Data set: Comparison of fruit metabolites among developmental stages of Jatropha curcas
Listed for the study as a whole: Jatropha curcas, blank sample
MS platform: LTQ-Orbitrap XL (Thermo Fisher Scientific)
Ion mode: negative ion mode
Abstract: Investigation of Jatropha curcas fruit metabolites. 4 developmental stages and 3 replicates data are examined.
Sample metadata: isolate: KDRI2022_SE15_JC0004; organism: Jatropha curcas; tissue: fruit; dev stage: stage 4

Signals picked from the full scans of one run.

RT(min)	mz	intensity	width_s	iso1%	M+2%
0.42	199.014	7.8e4	34	-	-
0.86	199.010	8.3e4	21	-	-
1.18	199.010	7.8e4	60	-	-
1.33	1052.286	9.7e4	55	43	-
1.45	349.098	8.6e4	27	-	-
1.51	286.949	8.6e4	18	-	-
1.51	218.957	7.9e4	35	-	-
1.68	699.216	1.3e5	159	-	-
1.68	281.957	1.2e5	32	-	-
1.77	265.970	8.4e4	35	-	-
1.80	266.964	6.1e5	203	-	-
1.83	283.954	8.2e4	27	-	-
1.89	254.938	7.8e4	27	-	-
2.12	177.040	2.8e5	110	-	-
2.15	268.961	1.0e5	27	-	-
2.15	350.109	9.1e4	80	-	-
2.18	267.967	7.5e4	25	-	-
2.21	396.102	9.0e4	41	-	-
3.30	199.012	8.3e4	62	-	-
3.33	140.986	1.2e5	64	-	-
3.72	699.217	1.2e5	78	-	-
3.95	218.958	7.6e4	14	-	-
4.07	444.089	1.2e5	149	-	-
4.22	199.012	7.7e4	41	-	-
4.66	334.939	5.6e5	10	8	-
4.66	636.045	1.9e5	9	-	-
4.66	638.042	1.9e5	5	-	-
4.66	765.185	1.5e5	9	-	-
4.66	148.950	1.1e5	10	-	-
4.69	262.930	2.0e5	27	-	-
4.69	322.941	1.8e5	9	-	-
4.69	750.025	1.1e5	9	69	-
4.69	879.165	8.5e4	10	59	-
4.72	446.922	6.1e5	27	-	-
4.72	448.919	5.5e5	27	16	33
4.72	690.042	3.2e5	23	-	-
4.72	562.899	2.6e5	23	50	-
4.72	692.038	1.3e5	27	-	-
4.72	676.878	1.0e5	22	-	-
4.72	648.884	1.0e5	20	-	-
4.72	579.062	7.6e4	15	-	-
4.75	132.981	1.6e5	23	-	-
4.75	289.948	1.4e5	25	-	-
4.75	264.927	8.5e4	25	-	-
4.75	646.889	8.0e4	8	-	-
4.78	717.880	8.7e4	16	-	-
4.78	677.881	8.3e4	18	-	-
4.80	276.953	3.5e5	16	-	-
4.80	617.897	3.2e5	18	16	25
4.80	501.419	3.1e5	16	-	-
4.80	244.964	2.2e5	16	-	-
4.80	544.911	1.9e5	15	78	-
4.80	617.397	1.7e5	16	52	-
4.80	760.373	1.5e5	13	98	-
4.80	716.881	1.3e5	15	76	-
4.80	275.963	1.1e5	13	-	-
4.80	543.911	1.1e5	15	-	-
4.80	600.901	1.1e5	11	-	-
4.80	114.989	9.6e4	22	-	-
4.83	788.867	2.2e5	15	50	-
4.83	703.882	1.5e5	15	-	-
4.83	601.402	1.5e5	13	-	-
4.83	589.401	1.4e5	8	-	-
4.83	671.889	1.3e5	13	-	-
4.83	658.892	1.3e5	13	-	-
4.83	873.853	1.1e5	15	114	-
4.83	540.899	1.1e5	13	47	47
4.83	997.500	8.7e4	8	-	-
4.83	921.512	8.0e4	8	-	-
4.83	1017.328	7.8e4	13	132	-
4.83	1072.819	7.7e4	13	75	-
4.83	761.870	7.5e4	11	-	-
4.86	588.901	7.3e5	16	54	30
4.86	558.909	5.3e5	16	47	-
4.86	673.889	4.1e5	13	64	-
4.86	504.913	4.0e5	18	26	12
4.86	390.934	4.0e5	18	16	-
4.86	959.839	2.3e5	11	62	43
4.86	700.884	2.2e5	13	-	-
4.86	901.848	2.2e5	11	61	-
4.86	786.869	2.0e5	13	89	-
4.86	702.882	2.0e5	15	-	-
4.86	615.399	1.9e5	15	-	-
4.86	601.901	1.9e5	13	94	-
4.86	701.885	1.8e5	15	47	-
4.86	102.989	1.8e5	22	-	-
4.86	560.908	1.8e5	10	-	-
4.86	557.909	1.7e5	15	-	-
4.86	644.894	1.7e5	13	76	-
4.86	618.893	1.5e5	15	53	-
4.86	588.403	1.5e5	15	52	-
4.86	587.404	1.5e5	10	-	-
4.86	758.874	1.4e5	13	64	-
4.86	900.849	1.4e5	13	78	-
4.86	960.337	1.0e5	11	140	-
4.86	772.373	1.0e5	10	130	-
4.86	930.844	9.0e4	11	82	100
4.86	358.944	8.5e4	18	-	-
4.86	829.362	8.3e4	10	153	-
4.86	1188.797	8.2e4	8	-	-
4.86	703.382	7.8e4	13	63	-
4.86	1103.814	7.6e4	10	-	-
4.86	1015.329	7.6e4	11	177	-
4.86	529.914	7.5e4	10	103	-
4.86	886.851	7.4e4	11	-	-
4.88	615.899	6.5e5	15	44	-
4.88	730.877	6.3e5	15	50	-
4.88	616.896	5.5e5	18	-	-
4.88	729.879	5.3e5	15	71	-
4.88	672.889	4.4e5	15	65	-
4.88	728.879	4.0e5	16	-	-
4.88	559.910	3.1e5	16	43	-
4.88	502.418	3.1e5	15	-	-
4.88	672.389	2.3e5	13	-	-
4.88	843.860	2.2e5	13	105	-
4.88	729.379	1.7e5	15	-	-
4.88	561.905	1.7e5	13	-	-
4.88	544.412	1.6e5	13	-	-
4.88	759.873	1.5e5	11	-	-
4.88	887.352	1.4e5	10	114	-
4.88	815.864	1.4e5	11	-	-
4.88	842.859	1.4e5	15	-	-
4.88	816.863	1.3e5	15	79	-
4.88	487.422	1.2e5	11	82	-
4.88	957.840	1.2e5	13	90	-
4.88	530.913	1.2e5	10	96	-
4.88	704.879	1.2e5	10	-	-
4.88	786.369	1.1e5	8	-	-
4.88	488.421	1.0e5	13	66	-
4.88	426.918	1.0e5	15	-	-
4.88	875.852	9.9e4	13	-	-
4.88	944.343	9.4e4	11	134	-
4.88	883.852	9.2e4	8	-	-
4.88	845.525	8.1e4	10	-	-
4.88	604.399	7.7e4	13	-	-
4.88	806.865	7.4e4	8	132	-
4.91	558.409	2.3e5	15	-	-
4.91	788.369	1.7e5	13	-	-
4.91	602.900	1.5e5	15	81	-
4.91	288.936	1.4e5	17	-	-
4.91	476.918	1.3e5	18	-	-
4.91	659.891	1.3e5	13	66	-
4.91	390.941	1.2e5	10	-	-
4.91	716.381	1.2e5	13	-	-
4.91	961.336	7.4e4	13	134	-
4.94	303.911	6.5e5	15	-	-
4.94	531.871	2.5e5	15	38	42
4.94	402.916	1.9e5	12	-	-
4.94	516.896	1.7e5	15	37	-
4.94	617.856	1.1e5	11	-	-
4.94	486.921	1.1e5	13	-	-
4.94	804.022	1.0e5	22	-	-
4.96	417.891	4.2e5	17	22	27
4.96	578.059	3.3e5	23	-	-
4.96	691.043	1.8e5	23	-	-
4.96	305.909	8.1e4	17	-	-
4.96	360.939	7.5e4	23	-	-
4.99	577.064	3.9e5	27	-	-
4.99	560.901	2.4e5	25	-	-
4.99	189.931	1.6e5	15	-	-
4.99	447.922	1.3e5	27	-	-
4.99	564.896	1.0e5	25	-	-
5.02	322.941	2.1e5	10	-	-
5.02	750.024	1.0e5	10	42	87
5.05	765.185	1.5e5	14	38	-
5.05	336.936	1.2e5	14	-	-
5.05	148.949	1.0e5	14	-	-
5.05	508.902	9.7e4	9	-	-
5.05	293.036	8.0e4	7	-	-
5.08	636.045	1.4e5	16	50	102
5.08	208.063	9.3e4	19	-	-
5.11	1051.284	8.2e4	14	62	-
5.14	222.956	5.5e5	18	8	-
5.14	1319.646	1.6e5	16	73	66
5.17	264.967	6.2e5	19	13	71
5.17	572.064	1.2e5	16	-	-
5.17	174.956	1.1e5	24	-	-
5.17	865.295	8.5e4	12	-	-
5.17	191.056	7.6e4	21	-	-
5.17	169.014	7.5e4	26	-	-
5.20	1145.683	6.5e5	18	71	25
5.20	659.393	6.4e5	16	40	10
5.20	440.927	5.2e5	14	18	45
5.20	438.930	4.0e5	14	14	-
5.20	1178.427	3.7e5	16	53	19
5.20	1448.787	2.4e5	16	75	47
5.20	528.164	1.7e5	11	-	-
5.20	962.496	1.7e5	12	56	-
5.20	384.078	1.7e5	14	-	-
5.20	1049.287	1.4e5	14	69	-
5.20	322.122	1.2e5	16	-	-
5.20	833.356	1.2e5	16	40	-
5.20	411.097	1.1e5	7	-	-
5.20	399.024	1.1e5	9	-	-
5.23	128.959	5.8e5	7	-	-
5.23	429.019	5.0e5	9	-	-
5.23	304.112	1.8e5	18	-	-
5.23	164.950	1.4e5	21	-	-
5.26	368.998	5.6e5	9	-	-
5.26	360.970	2.9e5	7	-	-
